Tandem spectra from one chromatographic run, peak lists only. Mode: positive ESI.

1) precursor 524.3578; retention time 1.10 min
#1 506.091,100
#2 507.055,27
#3 331.053,26
#4 349.042,22
#5 488.041,9
#6 332.036,8
#7 366.047,7
#8 508.061,6
#9 350.042,6
#10 462.088,4
#11 478.157,3
#12 480.011,3
#13 321.058,3
#14 364.023,3
#15 489.042,2
#16 348.094,2
#17 333.061,2
#18 464.103,2
#19 460.146,2
#20 446.057,2

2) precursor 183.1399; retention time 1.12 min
#1 163.025,100
#2 141.977,36
#3 123.074,35
#4 165.020,27
#5 159.904,13
#6 136.022,11
#7 164.010,10
#8 124.053,9
#9 134.995,9
#10 160.976,8
#11 121.130,6
#12 144.928,5
#13 140.927,4
#14 166.084,3
#15 147.080,3
#16 139.022,2
#17 127.116,2
#18 155.084,2

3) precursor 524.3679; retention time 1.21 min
#1 506.051,100
#2 507.062,27
#3 331.023,18
#4 349.012,17
#5 488.093,11
#6 332.029,9
#7 480.103,7
#8 508.107,6
#9 350.087,6
#10 366.111,5
#11 462.054,5
#12 489.093,4
#13 478.162,4
#14 460.131,3
#15 303.015,3
#16 333.009,2
#17 463.083,2
#18 470.040,2
#19 314.037,2
#20 288.068,2
#21 176.119,2

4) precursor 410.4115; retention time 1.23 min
#1 283.139,100
#2 190.027,59
#3 162.102,31
#4 284.161,16
#5 288.928,13
#6 289.141,9
#7 191.080,8
#8 134.117,6
#9 290.045,5
#10 163.057,4
#11 383.194,2
#12 288.128,2

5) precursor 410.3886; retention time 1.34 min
#1 283.157,100
#2 190.049,75
#3 162.103,38
#4 289.044,25
#5 284.175,22
#6 191.071,9
#7 134.129,8
#8 163.070,4
#9 289.177,3
#10 289.838,3
#11 391.150,2

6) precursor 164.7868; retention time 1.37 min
#1 117.102,100
#2 135.115,24
#3 153.170,23
#4 146.041,22
#5 123.138,21
#6 144.991,18
#7 134.865,4

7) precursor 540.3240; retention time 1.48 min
#1 522.085,100
#2 480.053,57
#3 348.019,52
#4 366.062,41
#5 306.062,38
#6 503.995,34
#7 523.072,34
#8 347.060,29
#9 462.010,29
#10 288.072,26
#11 463.047,26
#12 364.027,23
#13 346.013,21
#14 365.034,18
#15 208.039,18
#16 330.138,18
#17 524.040,16
#18 270.009,15
#19 318.995,13
#20 320.090,13
#21 329.054,12
#22 304.041,12
#23 190.986,12
#24 332.023,12
#25 486.097,11
#26 468.063,11
#27 176.071,10
#28 162.036,9
#29 349.057,9
#30 505.047,9
#31 307.022,9
#32 350.138,9
#33 520.872,9
#34 213.956,8
#35 302.079,7
#36 330.998,7

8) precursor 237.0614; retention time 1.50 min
#1 195.056,100
#2 173.061,70
#3 165.054,69
#4 207.004,61
#5 219.105,45
#6 177.063,41
#7 131.079,19
#8 201.992,16
#9 217.096,13
#10 190.981,9
#11 189.108,7
#12 177.981,6
#13 218.053,4
#14 213.887,4
#15 132.037,4
#16 234.907,4
#17 109.047,4
#18 147.961,3
#19 135.116,3
#20 201.027,3
#21 189.985,3
#22 147.155,3
#23 209.035,3
#24 225.022,3
#25 179.132,3
#26 204.118,3
#27 175.105,2
#28 159.959,2
#29 106.104,2

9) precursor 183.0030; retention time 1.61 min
#1 163.017,100
#2 165.127,42
#3 141.956,17
#4 159.921,15
#5 123.090,12
#6 139.081,12
#7 135.069,11
#8 145.053,10
#9 137.053,10
#10 139.954,9
#11 119.135,9
#12 132.897,8
#13 163.836,7
#14 162.085,7
#15 147.090,7
#16 157.986,6
#17 120.959,5
#18 160.043,5
#19 156.928,3
#20 166.989,2
#21 117.021,2

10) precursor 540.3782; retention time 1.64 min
#1 522.050,100
#2 348.070,76
#3 504.059,55
#4 347.053,48
#5 480.055,48
#6 366.039,42
#7 523.097,40
#8 288.062,37
#9 462.053,34
#10 306.011,28
#11 364.052,28
#12 481.127,26
#13 330.029,26
#14 505.058,24
#15 304.072,23
#16 346.022,23
#17 365.106,22
#18 367.082,20
#19 312.075,19
#20 270.026,18
#21 444.007,18
#22 382.002,18
#23 190.098,18
#24 207.960,17
#25 320.142,15
#26 191.040,14
#27 329.074,14
#28 269.027,14
#29 426.017,13
#30 318.968,12
#31 289.012,11
#32 158.030,11
#33 349.038,10
#34 486.067,10
#35 463.065,9
#36 350.038,9

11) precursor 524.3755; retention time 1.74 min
#1 506.083,100
#2 349.045,30
#3 507.073,29
#4 488.105,15
#5 331.030,15
#6 366.056,14
#7 508.103,8
#8 350.023,6
#9 348.108,5
#10 332.057,4
#11 489.133,4
#12 460.101,4
#13 321.027,3
#14 470.085,3
#15 333.061,3
#16 367.062,3

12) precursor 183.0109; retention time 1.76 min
#1 163.039,100
#2 123.109,22
#3 141.943,13
#4 165.052,12
#5 170.866,11
#6 138.997,9
#7 153.078,9
#8 135.065,9
#9 159.966,7
#10 125.021,4
#11 139.990,4
#12 162.054,4
#13 109.050,4
#14 145.006,3
#15 163.928,2
#16 155.990,2

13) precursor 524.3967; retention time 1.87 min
#1 506.058,100
#2 507.045,27
#3 349.025,26
#4 331.028,15
#5 366.064,15
#6 488.076,12
#7 350.008,7
#8 508.073,6
#9 331.952,4
#10 333.019,3
#11 489.098,3
#12 330.049,3
#13 460.112,3
#14 470.093,2
#15 320.996,2
#16 367.087,2

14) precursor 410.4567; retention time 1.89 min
#1 283.151,100
#2 190.049,60
#3 162.078,32
#4 289.035,27
#5 284.143,23
#6 134.118,8
#7 163.142,5
#8 381.971,5
#9 191.055,4
#10 289.969,3
#11 377.021,2
#12 380.942,2
#13 391.105,2
#14 364.026,2
#15 287.855,2

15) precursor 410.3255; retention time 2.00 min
#1 283.156,100
#2 190.059,64
#3 162.091,28
#4 289.049,20
#5 284.163,17
#6 381.988,13
#7 383.015,10
#8 134.130,10
#9 191.055,8
#10 288.702,5
#11 163.094,5
#12 288.344,2
#13 393.029,2

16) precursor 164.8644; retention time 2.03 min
#1 117.111,100
#2 109.115,20
#3 121.084,15
#4 118.053,14
#5 135.834,13
#6 101.095,8
#7 107.114,5
#8 144.985,3

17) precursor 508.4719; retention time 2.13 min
#1 490.076,100
#2 349.024,35
#3 331.023,33
#4 491.081,28
#5 350.073,26
#6 472.081,15
#7 332.058,11
#8 348.082,5
#9 454.108,5
#10 366.072,5
#11 446.072,4
#12 444.108,4
#13 333.027,4
#14 462.094,4
#15 330.113,3
#16 492.025,3
#17 455.076,3
#18 464.060,3
#19 351.077,3
#20 447.051,2
#21 473.137,2
#22 445.127,2

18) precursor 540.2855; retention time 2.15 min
#1 522.058,100
#2 504.057,58
#3 330.064,51
#4 382.041,37
#5 348.068,35
#6 486.046,31
#7 524.078,30
#8 523.097,30
#9 505.043,27
#10 346.053,26
#11 366.061,22
#12 312.073,22
#13 327.995,19
#14 208.054,18
#15 364.045,18
#16 349.068,12
#17 480.089,11
#18 175.054,11
#19 329.060,11
#20 331.031,10
#21 347.063,10
#22 294.120,10
#23 302.029,9
#24 458.021,9
#25 300.051,9
#26 487.106,8
#27 306.041,8
#28 383.992,8
#29 383.103,8
#30 284.025,7
#31 459.157,7
#32 177.023,7
#33 266.047,7
#34 469.042,7
#35 314.136,6
#36 189.984,6

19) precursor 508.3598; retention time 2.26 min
#1 490.090,100
#2 331.022,36
#3 349.030,34
#4 491.073,26
#5 350.056,20
#6 472.061,14
#7 332.075,11
#8 351.117,7
#9 366.049,6
#10 348.053,6
#11 446.146,5
#12 444.091,5
#13 333.041,4
#14 492.076,4
#15 330.046,4
#16 462.100,4
#17 464.046,3
#18 473.053,3
#19 321.083,3
#20 314.049,3
#21 453.959,3
#22 367.062,3
#23 436.110,2
#24 454.179,2
#25 426.123,2
#26 142.095,2
#27 429.129,2

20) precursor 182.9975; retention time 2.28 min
#1 163.078,100
#2 163.971,27
#3 123.011,24
#4 141.949,24
#5 125.049,20
#6 165.022,17
#7 120.959,12
#8 138.994,8
#9 111.053,7
#10 135.049,7
#11 145.084,5
#12 142.990,4
#13 174.146,4
#14 153.990,3
#15 107.116,3
#16 109.071,2

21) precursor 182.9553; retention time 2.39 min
#1 163.101,100
#2 141.982,22
#3 111.047,12
#4 164.044,11
#5 114.053,9
#6 153.118,9
#7 136.053,8
#8 123.023,8
#9 139.053,8
#10 165.052,7
#11 108.116,6
#12 140.928,5
#13 145.079,3

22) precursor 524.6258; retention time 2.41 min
#1 506.077,100
#2 480.067,44
#3 314.040,35
#4 462.070,34
#5 382.036,31
#6 488.094,31
#7 507.077,25
#8 508.139,19
#9 286.031,19
#10 364.025,17
#11 332.075,17
#12 306.040,14
#13 349.063,13
#14 470.061,12
#15 315.042,11
#16 331.030,10
#17 350.059,9
#18 463.004,9
#19 303.009,9
#20 268.051,9
#21 345.988,9
#22 481.128,9
#23 296.034,9
#24 489.101,9
#25 313.101,9
#26 445.081,8
#27 270.053,8
#28 346.984,8
#29 207.033,8
#30 288.065,7
#31 444.010,7
#32 190.014,7
#33 383.050,7
#34 208.055,7
#35 312.029,6
#36 490.063,6

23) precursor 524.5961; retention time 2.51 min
#1 506.041,100
#2 382.062,68
#3 314.077,58
#4 480.089,52
#5 488.062,45
#6 462.051,43
#7 507.075,31
#8 364.036,24
#9 508.070,23
#10 350.104,23
#11 383.055,21
#12 286.051,20
#13 332.042,19
#14 470.084,18
#15 208.015,16
#16 303.034,16
#17 490.101,15
#18 296.046,14
#19 315.119,13
#20 444.053,12
#21 330.057,12
#22 331.059,12
#23 489.065,12
#24 288.071,11
#25 481.086,11
#26 205.981,10
#27 285.102,10
#28 442.042,10
#29 267.980,9
#30 303.984,9
#31 482.080,9
#32 348.054,9
#33 270.089,8
#34 333.027,8
#35 305.066,8
#36 311.989,8

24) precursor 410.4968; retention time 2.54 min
#1 283.121,100
#2 190.025,83
#3 162.095,41
#4 289.053,28
#5 284.136,20
#6 191.096,15
#7 391.988,9
#8 134.090,7
#9 163.096,6
#10 290.109,5
#11 285.169,4
#12 379.133,4
#13 349.033,4
#14 392.185,3
#15 286.030,3
#16 364.132,2
#17 383.304,2
#18 390.677,2
#19 393.174,2
#20 289.874,2

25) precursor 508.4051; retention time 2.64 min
#1 490.091,100
#2 491.085,32
#3 349.042,30
#4 331.025,29
#5 350.085,21
#6 472.077,14
#7 332.036,14
#8 454.068,8
#9 446.046,7
#10 462.149,6
#11 333.055,6
#12 348.066,5
#13 492.010,5
#14 366.070,5
#15 444.059,5
#16 321.046,5
#17 464.076,3
#18 473.059,3
#19 351.113,3
#20 330.062,2
#21 435.986,2
#22 425.975,2

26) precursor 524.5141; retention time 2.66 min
#1 506.084,100
#2 507.069,44
#3 508.066,32
#4 314.049,30
#5 488.070,30
#6 480.047,27
#7 490.062,24
#8 462.048,20
#9 332.048,19
#10 382.097,18
#11 364.014,17
#12 350.049,13
#13 331.045,12
#14 270.040,11
#15 348.994,11
#16 489.056,11
#17 470.058,10
#18 348.128,10
#19 333.058,9
#20 383.016,9
#21 303.004,9
#22 315.079,9
#23 452.032,9
#24 286.059,8
#25 311.997,8
#26 365.037,7
#27 463.060,7
#28 288.087,7
#29 296.076,7
#30 208.062,6
#31 306.030,6
#32 330.109,6
#33 287.000,6
#34 426.939,5
#35 334.064,5
#36 207.011,5

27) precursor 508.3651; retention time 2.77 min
#1 490.070,100
#2 331.045,38
#3 491.087,30
#4 349.019,28
#5 350.065,18
#6 472.074,12
#7 492.131,12
#8 331.976,11
#9 474.099,9
#10 332.994,8
#11 446.085,7
#12 462.092,6
#13 444.071,5
#14 315.035,4
#15 464.073,4
#16 321.018,4
#17 366.059,3
#18 473.142,3
#19 348.091,3
#20 270.051,3
#21 454.046,3
#22 351.046,2
#23 428.124,2
#24 456.215,2
#25 330.076,2

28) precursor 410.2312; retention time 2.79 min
#1 392.014,100
#2 283.170,58
#3 159.032,47
#4 190.052,39
#5 252.004,29
#6 191.052,22
#7 393.024,21
#8 162.096,20
#9 284.211,18
#10 348.994,18
#11 289.096,14
#12 367.052,11
#13 131.044,9
#14 160.047,8
#15 163.038,7
#16 321.063,7
#17 134.114,6
#18 290.018,4
#19 331.038,3
#20 350.044,3
#21 287.226,3
#22 393.982,2
#23 276.220,2
#24 368.081,2
#25 192.010,2
#26 347.950,2
#27 161.085,2
#28 381.066,2

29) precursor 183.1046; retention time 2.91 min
#1 163.063,100
#2 141.956,23
#3 165.053,20
#4 135.094,20
#5 159.922,15
#6 163.839,11
#7 153.040,9
#8 154.022,6
#9 125.084,5
#10 139.897,4
#11 161.820,4
#12 122.994,4
#13 111.041,4
#14 117.084,4
#15 140.897,3
#16 147.116,3
#17 139.014,2
#18 142.156,2
#19 164.044,2
#20 155.897,2

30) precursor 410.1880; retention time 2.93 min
#1 283.160,100
#2 190.059,59
#3 392.021,49
#4 162.116,35
#5 159.043,23
#6 289.066,22
#7 349.019,18
#8 284.149,18
#9 252.044,11
#10 392.944,10
#11 190.982,9
#12 134.132,8
#13 163.075,7
#14 366.977,6
#15 320.994,6
#16 390.061,4
#17 365.995,4
#18 287.170,4
#19 131.060,4
#20 391.067,4
#21 319.964,3
#22 290.021,3
#23 330.976,3
#24 380.983,3
#25 364.978,3
#26 347.026,3
#27 350.023,3
#28 303.072,2
#29 379.267,2
#30 393.153,2
#31 351.172,2

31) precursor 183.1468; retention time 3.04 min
#1 163.089,100
#2 145.063,19
#3 159.931,18
#4 165.193,16
#5 139.135,12
#6 134.970,10
#7 135.146,7
#8 111.138,6
#9 147.084,6
#10 163.934,5
#11 123.075,4
#12 141.968,3
#13 125.119,3
#14 121.146,3
#15 114.023,3
#16 166.084,2

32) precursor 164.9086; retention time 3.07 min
#1 117.082,100
#2 135.971,13
#3 107.050,13
#4 144.874,9
#5 145.072,5
#6 153.115,5
#7 121.084,4

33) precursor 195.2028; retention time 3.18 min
#1 149.015,100
#2 177.023,91
#3 129.053,48
#4 176.012,47
#5 132.986,39
#6 164.084,37
#7 174.865,28
#8 135.067,25
#9 139.084,22
#10 152.022,22
#11 157.928,20
#12 109.053,19
#13 117.021,11
#14 114.865,10
#15 107.146,10

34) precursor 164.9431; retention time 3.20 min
#1 117.118,100
#2 116.873,60
#3 135.116,46
#4 145.149,18
#5 153.959,18
#6 121.147,14
#7 144.958,5
#8 115.142,3

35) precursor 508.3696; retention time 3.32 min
#1 490.095,100
#2 331.045,53
#3 349.048,32
#4 365.023,26
#5 491.055,25
#6 488.985,19
#7 332.043,18
#8 350.041,17
#9 473.024,12
#10 472.111,12
#11 160.074,11
#12 462.048,10
#13 480.037,9
#14 314.044,8
#15 365.999,7
#16 464.045,7
#17 454.111,7
#18 492.079,7
#19 449.041,7
#20 399.994,6
#21 480.905,6
#22 463.065,6
#23 348.110,5
#24 445.037,5
#25 485.164,5
#26 491.249,4
#27 332.978,4
#28 448.134,4
#29 346.992,4
#30 330.113,4
#31 446.004,4
#32 444.012,4
#33 427.254,3
#34 142.060,3
#35 455.074,3
#36 325.856,3

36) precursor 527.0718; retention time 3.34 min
#1 509.034,100
#2 449.036,51
#3 510.011,28
#4 491.030,18
#5 365.051,17
#6 450.066,14
#7 492.019,9
#8 508.059,6
#9 473.075,6
#10 498.057,4
#11 462.989,4
#12 366.037,4
#13 497.099,4
#14 507.026,3
#15 474.023,3
#16 510.995,2
#17 344.968,2

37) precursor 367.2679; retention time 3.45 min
#1 331.021,100
#2 175.016,72
#3 303.033,69
#4 348.997,45
#5 159.044,35
#6 321.000,30
#7 332.020,18
#8 304.025,13
#9 187.020,12
#10 349.948,11
#11 339.013,9
#12 175.980,9
#13 163.070,8
#14 322.098,7
#15 292.983,6
#16 131.025,6
#17 275.063,6
#18 191.006,5
#19 312.951,5
#20 147.030,4
#21 160.049,4
#22 161.066,3
#23 313.947,3
#24 190.022,3
#25 286.955,2
#26 289.069,2

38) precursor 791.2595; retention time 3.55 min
#1 729.004,100
#2 407.008,95
#3 408.024,16
#4 727.044,6
#5 727.927,2

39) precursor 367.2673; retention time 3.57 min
#1 331.006,100
#2 303.028,65
#3 174.989,61
#4 348.997,47
#5 159.031,40
#6 321.045,27
#7 331.974,15
#8 339.035,12
#9 186.988,10
#10 160.039,10
#11 312.996,9
#12 350.048,8
#13 292.996,7
#14 163.109,7
#15 304.020,7
#16 176.011,6
#17 174.006,5
#18 131.123,5
#19 322.027,5
#20 190.960,4
#21 275.056,4
#22 132.042,4
#23 347.990,3
#24 313.950,3
#25 147.024,2
#26 208.015,2
#27 348.417,2
#28 183.046,2

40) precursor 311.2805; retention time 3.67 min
#1 275.040,100
#2 293.039,61
#3 276.045,20
#4 167.013,9
#5 294.043,8
#6 257.054,3
#7 247.066,2

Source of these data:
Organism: Fungi
Acquired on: amaZon X
Preparation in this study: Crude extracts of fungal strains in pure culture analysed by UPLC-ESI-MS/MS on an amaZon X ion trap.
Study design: Crude extracts of many fungal strains isolated from plant root endosphere were profiled by UPLC-ESI-MS/MS for chemotaxonomy. Each run is a different strain in pure culture.
Sample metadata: method: UPLC-ESI-MS/MS, amaZon X; material: crude extract of pure fungal culture; setting: root endosphere isolate
Study: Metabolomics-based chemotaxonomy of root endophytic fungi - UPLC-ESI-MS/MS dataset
